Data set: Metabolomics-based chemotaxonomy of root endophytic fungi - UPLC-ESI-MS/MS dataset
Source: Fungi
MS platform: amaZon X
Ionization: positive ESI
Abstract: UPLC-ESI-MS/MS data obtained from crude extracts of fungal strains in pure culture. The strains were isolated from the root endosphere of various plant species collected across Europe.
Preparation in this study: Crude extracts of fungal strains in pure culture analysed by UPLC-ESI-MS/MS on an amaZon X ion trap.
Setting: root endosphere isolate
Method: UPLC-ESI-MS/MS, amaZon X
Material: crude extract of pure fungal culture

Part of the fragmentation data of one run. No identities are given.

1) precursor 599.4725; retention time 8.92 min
DOMINANT [above 60% of base peak]: 555.2115 580.0830 581.2615. MAJOR [25-60%]: 322.2831 521.2970 537.1679 541.1542 554.2606 562.1326 580.2398 582.3203. MINOR [5-25%]: 301.1619 442.0806 494.9906 513.2881 571.4010 572.1899 583.2803.

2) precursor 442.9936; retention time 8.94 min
DOMINANT [above 60% of base peak]: 423.2317. MAJOR [25-60%]: 407.2450 424.2621 425.2672. MINOR [5-25%]: 189.1147 283.1985 285.1329 311.1773 315.1780 319.1325 337.1732 351.1722 389.2731 395.2852 397.2489 405.2014 406.2899 426.2855.

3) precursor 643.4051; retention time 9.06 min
DOMINANT [above 60% of base peak]: 600.2386 624.2327 625.2064. MAJOR [25-60%]: 196.0436 228.0108 449.1755 461.3271 485.3170 511.1623 537.2146 557.2487 599.2389 601.2532 608.2220 626.2526 627.4664 640.3046. MINOR [5-25%]: 527.3433.

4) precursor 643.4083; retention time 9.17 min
DOMINANT [above 60% of base peak]: 333.2140. MAJOR [25-60%]: 599.2806 624.2710. MINOR [5-25%]: 275.2103 354.1179 364.0770 465.1372 521.3063 529.1339 556.2247 583.2086 600.2664 623.1505 625.2493 626.0379 626.3141 627.2355 641.3569.

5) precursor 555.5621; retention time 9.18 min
DOMINANT [above 60% of base peak]: 538.9984. MAJOR [25-60%]: 525.0175 526.0157. MINOR [5-25%]: 494.2263 513.1024. TRACE [below 5%]: 464.2137 496.9255 508.0623 509.9320 511.0769 523.9921 527.0164 530.0546 536.2260 537.0593 538.3075 539.9274 543.0531.

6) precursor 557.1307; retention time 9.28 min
DOMINANT [above 60% of base peak]: 539.0289. MAJOR [25-60%]: 525.0441 525.9938 540.0543. MINOR [5-25%]: 513.0601 527.0631 541.0232 555.2142. TRACE [below 5%]: 268.8655 497.1528 511.0544 512.0120 512.1812 514.0574 517.1160 524.1367 530.0535.

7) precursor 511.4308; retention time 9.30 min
DOMINANT [above 60% of base peak]: 493.2697. MAJOR [25-60%]: 369.1973 466.2136 483.2928 492.3539 494.2578 495.2918. MINOR [5-25%]: 374.0531 396.1740 399.9595 416.4905 422.1594 431.0240 448.1847 465.2837 467.2583 475.1688 495.7774.

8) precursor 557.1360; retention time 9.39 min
DOMINANT [above 60% of base peak]: 539.0162 555.2080. MAJOR [25-60%]: 525.0168 526.0251 540.0469. MINOR [5-25%]: 513.1105 527.0304 541.0860. TRACE [below 5%]: 498.0635 510.2597 511.0473 511.2390 512.1467 514.0649 528.0160 537.2194 538.1414 539.4855.

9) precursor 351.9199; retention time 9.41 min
DOMINANT [above 60% of base peak]: 179.1229. MAJOR [25-60%]: 277.1551. MINOR [5-25%]: 135.1215 149.1195 177.1227 180.0681 214.9277 261.1831 278.1943. TRACE [below 5%]: 121.1136 147.0991 151.1294 159.1015 163.0816 221.0692 243.1705 259.1340 285.0306.

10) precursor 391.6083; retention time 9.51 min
DOMINANT [above 60% of base peak]: 317.1676 373.2279. MINOR [5-25%]: 182.9594 220.2721 231.1157 245.1467 263.1681 265.1929 267.1626 282.1537 301.0531 326.3687 354.4000 361.9905 363.0603 372.3843 372.7765 374.1230.

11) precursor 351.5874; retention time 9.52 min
DOMINANT [above 60% of base peak]: 179.1075 277.1588. MINOR [5-25%]: 121.0770 135.1202 149.1006 180.0989 241.1847 259.1154 278.2122. TRACE [below 5%]: 119.0660 133.0650 141.0920 151.1002 159.0923 161.1161 163.1202 177.0773 235.1875.

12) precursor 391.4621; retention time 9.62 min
DOMINANT [above 60% of base peak]: 372.2838 373.2040. MAJOR [25-60%]: 197.1469 317.1498. MINOR [5-25%]: 123.0379 157.0821 165.1468 246.2408 247.1776 250.0062 289.1654 293.1413 306.1605 307.1782 320.1894 321.0585 344.9281 374.1013.

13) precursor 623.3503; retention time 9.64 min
DOMINANT [above 60% of base peak]: 423.1949 551.1598 569.1747. MAJOR [25-60%]: 369.1475 477.2213 495.2463. MINOR [5-25%]: 295.1404 351.0714 424.1519 441.2269 478.2741 496.2371 552.1654 570.1642 601.2358 602.2458 603.2661 604.1659.

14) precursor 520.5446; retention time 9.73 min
DOMINANT [above 60% of base peak]: 184.0544 502.3040. MINOR [5-25%]: 184.9888 503.2894. TRACE [below 5%]: 279.0845 314.9282 457.4282 462.3348 483.3968 501.0221 501.3061 504.3282.

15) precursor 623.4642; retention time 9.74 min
DOMINANT [above 60% of base peak]: 423.1419. MAJOR [25-60%]: 369.0985 477.2473 495.3009 551.1829 569.1782. MINOR [5-25%]: 241.2408 405.1090 424.0236 441.2904 478.0451 512.2825 551.6384 552.1190 570.1858 606.2377 606.5576 607.3402.

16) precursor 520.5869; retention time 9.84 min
DOMINANT [above 60% of base peak]: 502.2887. MAJOR [25-60%]: 184.0779 503.2480. MINOR [5-25%]: 504.2714. TRACE [below 5%]: 185.1697.

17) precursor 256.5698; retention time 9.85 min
DOMINANT [above 60% of base peak]: 187.1423 239.2406. MAJOR [25-60%]: 102.1157 135.1154 143.1153 180.9595 198.2093 237.1694. MINOR [5-25%]: 161.1158 179.2095.

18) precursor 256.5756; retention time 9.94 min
DOMINANT [above 60% of base peak]: 218.9928 239.0654. MAJOR [25-60%]: 181.1471 188.0845 236.9745 238.2407. MINOR [5-25%]: 113.0205 144.1142 157.0206 157.9690 185.0562 194.9705. TRACE [below 5%]: 184.8610.

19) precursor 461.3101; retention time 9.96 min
DOMINANT [above 60% of base peak]: 305.1153 441.2546 445.2046. MAJOR [25-60%]: 255.1143 442.2661 443.2821. MINOR [5-25%]: 299.0847 306.1399 317.1602 371.2297 401.1790 405.2524 413.2917 423.2729 424.2841 425.2893 426.2652 444.4728.

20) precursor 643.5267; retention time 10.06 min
DOMINANT [above 60% of base peak]: 625.2253. MAJOR [25-60%]: 599.2837 624.3376 626.2538. MINOR [5-25%]: 306.0879 315.0857 335.1412 511.2072 569.6785 581.1675 582.2789 600.2173 606.3532 607.1426 608.2473 609.3409 623.3033 627.3632.

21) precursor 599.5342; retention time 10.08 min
DOMINANT [above 60% of base peak]: 555.1844 580.2086 581.2340. MAJOR [25-60%]: 401.2737 423.0840 448.0242 511.2151 513.1592 536.2307 537.1698 537.4957 551.2406 552.2872 582.2642 583.1439. MINOR [5-25%]: 405.1223 499.2123 564.1178.

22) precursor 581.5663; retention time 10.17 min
DOMINANT [above 60% of base peak]: 469.1845. MAJOR [25-60%]: 243.0142 331.1561 347.1280 375.1407 509.2165. MINOR [5-25%]: 171.0168 199.0005 227.1190 271.0800 273.1884 287.1105 303.0914 315.2403 349.1002 432.3969 470.1801 545.2284.

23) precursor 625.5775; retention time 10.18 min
DOMINANT [above 60% of base peak]: 287.1223 375.1244 513.2026. MAJOR [25-60%]: 271.0567 303.1033 419.1344 606.2347. MINOR [5-25%]: 199.0859 243.1444 332.0538 348.1046 349.1195 391.0834 392.1819 553.2615 566.9308 607.1887 608.1775.

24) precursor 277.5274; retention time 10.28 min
DOMINANT [above 60% of base peak]: 179.1047 241.1958 259.2363. MAJOR [25-60%]: 121.1283 135.0400 147.1255 149.1071 161.1264 165.0679 175.1159 207.0445 231.1433. MINOR [5-25%]: 107.1140 163.1414 177.1452 185.0558 189.1278 217.1391.

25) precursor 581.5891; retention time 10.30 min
DOMINANT [above 60% of base peak]: 301.0939 302.1043. MAJOR [25-60%]: 331.1663 375.1046 469.1909 509.2914 562.2697 563.2638 564.2078. MINOR [5-25%]: 243.0854 303.1414 339.2892 349.1279 521.2507 545.1876 548.9766 550.0341 565.2500.

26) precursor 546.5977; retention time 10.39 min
DOMINANT [above 60% of base peak]: 290.1666. MAJOR [25-60%]: 528.3673. MINOR [5-25%]: 198.1334 216.1430 272.1172 291.1444 529.4022. TRACE [below 5%]: 199.0988 217.0742 254.0201 254.2651 273.1347 274.1461 282.3323 300.1886 510.3734 511.3451 527.2822.

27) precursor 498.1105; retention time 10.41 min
DOMINANT [above 60% of base peak]: 480.3766. MAJOR [25-60%]: 481.3204. MINOR [5-25%]: 236.1218 469.3337. TRACE [below 5%]: 144.0840 201.0853 371.1448 470.3028 478.3307.

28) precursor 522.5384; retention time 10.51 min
DOMINANT [above 60% of base peak]: 504.2975. MAJOR [25-60%]: 184.0626 505.3132. TRACE [below 5%]: 185.0316 445.1291 476.2547 506.2614 511.6780.

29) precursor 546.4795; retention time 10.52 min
DOMINANT [above 60% of base peak]: 290.1328. MAJOR [25-60%]: 528.3824. MINOR [5-25%]: 198.1147 199.1382 216.1443 254.1002 272.1179 291.1172 394.3217 434.8997 510.3597 527.1106 529.4008. TRACE [below 5%]: 300.2498 376.1918 393.2809 395.2362 527.9620.

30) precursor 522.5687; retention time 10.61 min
DOMINANT [above 60% of base peak]: 504.3327. MAJOR [25-60%]: 184.0629 505.2962. MINOR [5-25%]: 273.0386 503.2251 506.3414. TRACE [below 5%]: 199.1477 225.0533 316.1451 333.0847 345.1650 390.3439 440.9746 445.2911 459.2533 462.4351 475.2098 476.1463.
